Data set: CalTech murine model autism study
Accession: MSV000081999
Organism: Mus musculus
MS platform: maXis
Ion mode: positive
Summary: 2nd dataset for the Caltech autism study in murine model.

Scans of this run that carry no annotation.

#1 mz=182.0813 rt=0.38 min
182.0827	100
136.0739	88
165.0542	82
123.0443	42
159.9682	22
119.0482	15
131.9761	15
166.0577	14
141.9586	14
177.9804	14
113.9614	13
141.0173	13
97.9682	9
144.0346	9
165.0034	8
159.9282	7
101.0021	6
84.9592	5
152.9431	5
147.0834	5
164.8102	5
120.0509	5
140.9543	5
146.0524	4
164.9619	4
167.0093	4
132.9703	4

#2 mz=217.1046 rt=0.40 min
217.1034	100
193.0014	18
211.0104	9
159.0637	8
165.0036	6
85.0283	4
146.9974	4
174.9873	4
214.9904	3
190.9850	3
84.9574	3
181.1137	3
127.0339	3
200.7627	2
195.0405	2

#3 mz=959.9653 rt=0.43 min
959.9639	100
958.0149	14
604.8674	8
922.0097	7
602.8685	6
957.9748	6
290.9608	6
751.8047	6
538.6422	5
339.0865	5
751.8936	5
789.9440	5
790.8325	5
203.0473	5
384.9207	5
406.1227	5
397.9477	5
577.4129	5
927.6288	5
303.0827	4
612.7400	4
628.2701	4
673.0294	4
812.6805	4
921.6458	4
234.9825	4
546.8737	4
564.8914	4

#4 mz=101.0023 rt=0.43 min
101.0026	100
85.0253	6

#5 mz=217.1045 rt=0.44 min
217.1039	100
193.0004	10
85.0273	6
165.0063	5
159.9830	4
174.9491	4
115.0363	4
206.0173	4
87.0406	3
124.0456	3
137.0301	3
158.9728	3
201.0926	3
107.0839	3
138.9916	3
137.0455	3
143.9986	3
98.9791	3
194.9916	3
84.9594	3
117.0722	3
101.0177	2
186.0409	2
211.0134	2

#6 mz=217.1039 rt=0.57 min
217.1052	100
143.9904	8
98.0214	7
214.9783	6
193.1040	6
174.9863	5
194.0380	5
172.0994	5
99.9600	5
119.0179	5
119.0322	4
133.9265	4
191.9914	4
196.9535	4
97.9884	4
131.0019	3
151.9376	2
211.0448	2

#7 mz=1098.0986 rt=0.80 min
160.0750	100
177.1011	89
161.0801	20
922.0243	7
162.0870	7
996.7738	6
178.0850	5
178.1039	5
373.0886	4
676.7078	4
880.7342	4
1029.8677	4
140.9946	4
579.2540	4
177.0056	4
1005.9733	4
1006.9833	3
177.0725	3
790.7715	3
174.0506	3
692.8810	3
943.9824	3
1048.8680	3
810.9830	3
921.9219	3
960.2134	3
115.0498	3
546.7662	2

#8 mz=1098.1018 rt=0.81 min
160.0763	100
177.1017	90
178.1035	12
161.0792	8
1005.9419	6
921.9835	4
558.8521	3
195.0263	3
129.0520	3
341.9720	2
589.5620	2
755.7534	2
457.8474	2
694.3326	2
686.2230	2
882.1343	2
177.0568	2
559.5402	2
1023.9388	2

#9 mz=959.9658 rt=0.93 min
959.9633	100
766.3046	13
957.9861	13
795.7981	12
618.8712	12
795.3563	11
543.3580	10
781.3801	10
922.0371	9
808.5660	9
137.0473	8
713.8881	8
922.9931	8
460.9115	8
699.7927	8
797.9149	7
379.0139	7
457.9514	6
677.9364	6
957.0363	6
543.4658	6
873.5659	6
778.3728	5
766.9360	5
542.9924	4

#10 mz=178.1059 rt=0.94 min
160.0752	100
131.0023	15
161.0807	12
149.0125	10
167.0176	6
132.0833	5
101.0054	5
133.0854	5
118.0295	4
95.0498	3
114.9500	3
117.0550	3
159.0683	3
134.9565	3
115.0500	2
142.0651	2
162.0845	2
161.0104	2

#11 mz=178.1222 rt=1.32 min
149.0094	100
101.0026	78
131.0004	73
167.0202	52
152.9626	41
168.9664	38
84.9615	35
118.9981	33
134.9909	33
102.9719	31
150.0204	31
153.9499	30
99.0028	26
148.9765	21
160.0725	20
102.0048	16

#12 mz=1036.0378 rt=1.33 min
943.9966	100
115.0385	31
526.5003	27
945.0079	15
572.5301	9
946.0017	8
778.9079	8
527.0416	7
329.1900	7
676.9938	6
248.9102	5
907.0688	5
451.4820	5
531.5042	5
535.4689	5
793.6722	5
716.2034	5
418.8368	5
963.0931	4
743.6832	4
886.2430	4
659.9971	4
762.9954	4
845.9169	4
877.3616	3
1031.9684	3
950.0879	3
969.9302	3

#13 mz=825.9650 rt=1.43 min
825.9714	100
693.9460	25
606.8926	19
698.8221	17
581.9263	17
535.8181	14
700.6632	14
664.7479	13
265.8924	13
474.9035	10
283.0048	8
263.9073	8
597.8955	8
693.7702	8
279.9539	8
421.8958	8
526.7732	8
581.8737	8
584.6738	8
638.7917	8
465.8017	7
559.5558	7
715.9124	7
822.0089	7
823.0153	7
535.9987	7
628.8066	7
216.9532	6

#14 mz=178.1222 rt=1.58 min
178.1203	100
149.0096	20
167.0197	10
119.0482	10
131.0004	9
134.9500	7
166.9771	7
101.0026	5
148.9762	5
158.9619	4
168.0282	4
160.0015	4
93.0166	4
155.9801	4
120.9865	3

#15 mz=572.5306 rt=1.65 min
526.5063	100
527.0071	27
535.5057	13
504.7602	10
558.4987	10
188.0023	10
392.9602	10
528.5154	10
395.0191	9
451.1780	9
526.3991	9
552.7695	9
441.6713	9
531.4974	9
540.4807	8
551.9999	8
167.0195	8
341.9516	8
453.9644	8
310.1343	7
357.2265	7
324.9160	7
354.9794	7
475.9209	7
476.0431	7
499.0970	7
278.6906	7
336.9487	7

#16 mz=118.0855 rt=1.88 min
118.0886	100
82.9342	8

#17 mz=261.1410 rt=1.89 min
261.1372	100
132.1019	42
133.1031	25
194.0690	20
239.0419	17
223.0447	16
84.0412	16
169.0348	16
186.9721	15
204.0050	13
221.9204	13
131.0117	12
167.0121	12
185.0347	12
254.9665	12
184.9884	11
162.9758	11
219.0579	11
158.9231	10
193.9630	10
212.9612	9
240.0394	9
168.0248	9
244.1160	9
156.9380	8
182.9446	8
238.9043	8
198.1178	7

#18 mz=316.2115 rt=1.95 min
316.2079	100
216.1218	46
224.9416	12
207.1451	11
190.7688	11
159.0647	10
216.1892	9
280.9950	9
245.0435	9
263.1103	9
160.0750	9
259.0303	9
314.1495	9
278.9464	8
295.0673	8
154.1046	7
156.9783	7
176.0858	7
218.1267	7
288.2055	7
85.0683	7
310.9082	7
128.1056	7
227.1672	6
257.9758	6
241.8835	6
243.0763	6
269.0495	6

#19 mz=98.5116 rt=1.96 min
87.0054	100
96.0077	48
90.9480	32

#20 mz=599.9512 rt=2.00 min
599.9505	100
445.2511	28
189.0880	24
217.0850	21
120.0797	17
526.5172	16
86.0967	12
331.1641	12
158.0915	12
446.2610	12
554.7606	10
575.2757	10
129.1018	9
568.7634	9
461.1687	9
244.1323	9
594.2927	8
388.2356	8
428.2276	8
461.2424	8
574.2854	8
556.2879	8
102.0519	7
84.0434	7
593.6197	7
571.6057	7
243.1486	7
569.2631	7

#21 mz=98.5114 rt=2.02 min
96.0108	100
87.0035	43
86.0061	36
77.0021	33
95.0118	15
88.0254	10

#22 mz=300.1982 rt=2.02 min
300.1991	100
193.1391	29
143.0898	15
216.1219	14
123.1039	13
272.1548	8
202.1106	8
278.0325	7
245.0578	7
250.1537	7
216.0431	6
197.0130	6
141.0526	6
166.0532	5
102.0878	5
159.0657	5
86.0979	5
211.9624	4
186.0670	4
221.0419	4
145.0475	4
224.9522	4
231.0734	4
242.1460	4
176.0938	3
217.1278	3
227.1384	3
257.9799	3

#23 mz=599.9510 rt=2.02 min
217.0782	100
599.9582	87
593.9536	46
445.2593	43
555.5198	38
302.1649	37
435.4762	33
236.0527	31
569.7424	31
358.1334	30
594.2766	29
216.1250	28
544.9182	25
513.2626	25
334.9025	23
265.0822	22
331.1730	22
141.0667	22
189.0909	22
303.2159	22
331.6878	22
471.4282	22
596.9125	22
378.9984	21
392.9641	21
393.8660	21
422.1599	20
129.1043	19

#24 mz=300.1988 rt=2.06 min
300.1980	100
193.1365	96
216.1259	55
202.1064	42
102.0925	34
115.0424	20
123.1127	18
260.9867	15
257.2468	13
159.0976	10
227.8783	10
81.0700	9
99.0419	9
206.1466	9
263.1120	9
240.0689	9
115.0733	8
220.9728	8
145.0515	7
270.9104	7
266.1538	7
164.9870	7
283.0936	7
124.0355	6
281.1458	6
130.9982	6
206.0123	6
235.9861	5

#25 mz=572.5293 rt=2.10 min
526.5086	100
149.0070	17
535.5444	15
130.9958	13
507.5264	13
508.6822	13
86.0609	13
422.8936	12
442.4712	11
253.0424	10
540.4985	10
225.9327	9
378.1364	9
546.4787	9
451.4623	9
384.3198	9
510.9051	9
164.0934	8
221.0753	8
487.7599	8
396.1162	8
424.4758	8
527.4982	8
565.9680	8
186.9503	8
311.9970	8
400.1540	8
228.0529	7

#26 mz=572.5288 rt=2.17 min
569.3147	100
526.5101	67
527.0143	20
290.9349	14
178.0449	12
570.3306	12
416.9503	12
547.0092	11
527.4912	11
446.9067	11
208.0526	10
566.9413	10
149.0102	10
98.9724	10
130.9890	10
260.0881	10
390.8536	10
443.8828	10
453.9435	10
489.4911	10
540.4996	10
292.9097	9
508.5373	9
570.2974	9
481.1493	9
495.4726	8
563.9143	8
403.4012	8

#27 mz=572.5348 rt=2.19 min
526.5055	100
569.3120	51
570.3170	51
527.0194	21
112.9901	14
398.2814	13
442.8658	12
445.1001	12
421.4395	12
526.4484	12
222.0703	11
339.1439	11
547.0234	11
131.0082	10
127.0852	10
245.0798	10
312.1970	10
503.8989	10
140.9951	10
253.1294	10
455.5139	10
168.9571	9
336.0021	9
527.5123	9
480.9156	9
507.2443	9
556.2859	9
570.2365	9

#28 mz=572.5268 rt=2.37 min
526.5071	100
167.0213	17
492.4858	16
321.9262	15
149.0114	14
472.2353	14
507.2263	14
88.0520	12
527.5110	12
553.9988	12
321.3444	11
340.1736	11
293.9734	11
323.0563	11
512.8696	11
281.9163	10
342.9118	10
121.0630	10
451.9962	10
500.1628	10
545.9579	10
265.1178	9
536.2452	9
293.1320	9
372.9308	9
152.0263	8
407.2380	8
427.9667	8

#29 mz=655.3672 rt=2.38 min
89.0593	100
652.3496	93
652.8564	70
653.3705	55
644.3623	54
133.0844	52
177.1098	29
644.8556	25
87.0421	18
653.8446	18
90.0629	18
195.1198	17
611.3704	16
285.1426	16
221.1432	15
415.2560	13
187.1024	12
631.3417	12
376.2056	12
289.1664	11
302.8466	10
644.7299	10
112.0483	10
287.1624	10
336.1677	10
572.9637	10
645.3769	10
652.2671	10

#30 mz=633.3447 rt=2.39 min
633.3444	100
622.8379	18
89.0594	16
622.3292	14
630.8431	12
221.1435	11
133.0836	9
221.0732	9
151.0932	8
631.3492	8
503.2661	8
199.0979	7
350.7002	7
540.8680	7
231.1124	7
581.5452	7
97.0656	7
134.0959	7
177.1123	7
285.1247	7
173.0440	7
99.0536	7
123.0160	7
197.0860	7
251.0785	7
543.3176	7
611.3337	6
622.2626	6

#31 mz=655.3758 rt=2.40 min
89.0602	100
652.8630	90
133.0845	77
653.3719	46
644.3659	44
652.3408	43
177.1172	42
327.2054	40
591.3378	33
323.1887	30
146.0950	29
319.1807	29
338.7077	29
576.6163	27
621.2860	27
379.8701	24
391.1278	23
261.1302	22
264.9934	22
477.9236	22
503.7812	22
613.8343	22
637.4691	22
492.7765	22
349.1845	21
558.3376	21
569.2754	21
641.5349	21

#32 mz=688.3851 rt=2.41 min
688.3917	100
133.0825	73
685.9081	69
89.0601	62
569.3336	53
349.1750	45
393.2066	28
685.8431	27
415.2287	27
305.1540	26
113.0654	25
239.9760	24
431.8846	24
177.1063	22
281.1656	21
686.3896	21
685.7825	21
375.2005	20
397.2353	20
654.3632	20
286.1574	19
525.2800	19
678.3956	19
502.3246	19
155.0822	18
438.2342	18
441.3486	18
135.0609	18

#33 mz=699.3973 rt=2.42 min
696.3638	100
696.8933	81
697.4031	73
133.0825	67
89.0600	57
688.3844	42
177.1137	37
689.3842	32
688.9043	19
470.2631	18
219.1304	16
221.1330	15
173.1283	15
139.0736	14
569.3215	13
287.1483	13
614.3215	12
87.0398	12
241.1358	12
193.0464	12
327.2009	11
207.0566	11
367.1543	11
347.1636	11
363.1937	11
696.3124	11
536.3017	10
635.0018	10

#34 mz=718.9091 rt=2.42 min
133.0839	100
718.9078	69
89.0582	60
710.4025	48
177.1102	47
710.9038	43
481.2602	27
708.4184	20
716.9395	19
221.1376	18
525.2880	16
151.0962	15
131.0686	14
459.2759	14
437.2278	13
87.0425	13
613.3414	12
371.2315	12
107.0718	11
466.1634	11
283.1818	11
376.2097	10
459.2281	10
707.8725	10
707.9186	10
547.3063	10
393.2148	9
158.0748	9

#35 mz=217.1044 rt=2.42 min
217.1043	100
142.0852	16
202.1053	11
156.1003	7
84.0774	6
196.0412	5
130.0868	4
187.0953	3
199.1324	3
174.9781	3
177.0026	3
110.9434	3
150.9832	3
201.0424	2
189.0849	2
195.0130	2
152.9526	2
151.9289	2
167.0225	1

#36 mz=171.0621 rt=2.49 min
171.0585	100
148.0157	31
84.0782	19
159.0675	18
141.0417	17
130.0765	12
129.1299	12
78.9964	11
150.0072	11

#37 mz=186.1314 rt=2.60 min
163.1132	100
181.1247	29
186.1305	25
127.0896	23
145.1056	15
153.1367	15
164.0313	13
181.0471	11
117.9563	9
125.0670	9
182.1197	9
182.9571	9
163.9930	9
166.9966	9
107.0489	9
141.0582	9
149.0932	9
176.9953	8
165.0083	8
116.9672	7
117.9794	7

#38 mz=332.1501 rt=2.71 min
332.1494	100
160.0040	35
220.0295	16
142.0487	13
219.9905	8
199.9962	8
198.9828	8
118.9975	7
240.2585	7
159.0091	6
216.0729	6
149.0614	6
230.0323	6
238.9757	6
171.0072	6
137.0121	6
157.0703	6
239.1131	6
130.9936	6
227.1995	6
265.0716	6
271.0961	6
326.8607	6
283.1434	5
174.1413	5
314.0840	5
130.0864	5
162.9989	5

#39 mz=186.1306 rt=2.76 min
163.1144	100
186.1301	54
181.1235	44
145.1031	15
161.9898	9
128.0721	8
167.0181	7
102.9713	6
75.0275	6
127.0945	6
162.9906	6
117.0735	6
161.0386	5
123.0218	5
167.0380	5
114.9762	5
96.0167	5
168.1005	5
164.1166	4
108.0532	4
166.9444	4
182.1271	4
183.1237	4
123.1172	3

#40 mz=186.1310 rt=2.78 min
163.1145	100
186.1323	73
181.1221	50
181.9484	26
145.1023	19
167.0693	15
129.0728	13
164.0596	13
75.0264	13
179.9864	13
75.0439	12
144.9962	12
171.9033	12
167.1098	11
127.0690	11
130.9999	11
164.9810	9
164.1192	9
133.0678	7
163.1839	5

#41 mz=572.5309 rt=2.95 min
526.5082	100
527.0100	21
130.9996	15
565.9935	12
258.0714	11
347.0540	11
528.9799	10
285.8999	10
537.2830	10
205.0714	9
338.9624	9
500.5878	9
526.3042	8
366.9928	7
482.1024	7
512.2179	7
451.9268	7
528.0020	7
277.9840	7
355.8710	7
490.7848	7
149.0181	6
352.9861	6
410.7556	6
547.0264	6
247.9249	6
342.9183	6
528.5068	6

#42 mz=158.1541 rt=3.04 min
158.1552	100
128.0267	14
150.1638	11
151.9739	10
117.0205	8
90.9750	6
102.0908	5

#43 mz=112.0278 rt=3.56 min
112.0286	100
88.0242	70
107.0218	39
94.9551	30
98.0267	27
84.0211	24
91.0303	23
94.0802	21
109.0295	19
90.0155	16
97.0094	15
93.0202	14
97.0272	12
99.0162	12
88.9495	11
79.0160	11

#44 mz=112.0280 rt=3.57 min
112.0277	100
88.0244	37
97.0096	30
100.0344	26
93.0165	19
95.9813	18
109.0340	16
98.0200	13
79.0136	13
88.0063	11
106.9935	11
99.0210	10
107.0253	4

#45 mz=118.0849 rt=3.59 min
118.0857	100
89.0121	11
116.0050	10

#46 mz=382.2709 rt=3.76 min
382.2749	100
284.2943	68
264.2677	63
265.2682	24
266.2843	23
367.8669	18
258.9577	15
284.8458	15
284.2421	14
296.9532	14
362.2422	13
82.0628	13
196.9724	13
81.0532	12
283.9607	12
247.2420	11
208.8929	11
292.9073	11
121.0994	11
200.0230	11
266.9109	11
224.9312	10
313.0063	10
303.3155	10
304.9255	10
171.0607	9
219.9660	9
242.8316	9

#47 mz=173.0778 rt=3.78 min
173.0782	100
150.0140	11
130.0422	3
82.9808	2
133.0056	2
169.9409	2
167.9568	2
131.9280	2
149.9346	1
151.9327	1

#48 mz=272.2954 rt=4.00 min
272.2948	100
190.0419	21
203.0037	17
228.9447	14
219.9892	13
128.0621	13
227.0116	12
202.9458	11
264.2648	11
127.1114	9
179.0025	9
197.0232	8
210.8190	8
254.2835	8
253.0589	8
250.9110	7
131.0055	6
74.9949	6

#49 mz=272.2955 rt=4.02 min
272.2955	100
217.1003	17
254.2893	13
179.0166	13
204.9873	13
168.9736	12
161.0403	11
161.1347	11
167.0213	11
230.9647	10
199.0039	9
208.0520	9
177.0192	9
183.0150	7
188.8253	5

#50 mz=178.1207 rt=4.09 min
178.1214	100
92.0631	14
151.0222	14
148.9822	12
98.9772	11
100.9662	11
162.0690	11
167.0247	11
164.9827	11
118.9275	10
159.0782	10
119.9499	10
149.0035	10
159.0070	9
173.0416	9
119.0471	8
119.1225	7

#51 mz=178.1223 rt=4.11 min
178.1240	100
167.0212	22
98.9407	16
145.0656	14
120.0539	13
153.9333	7
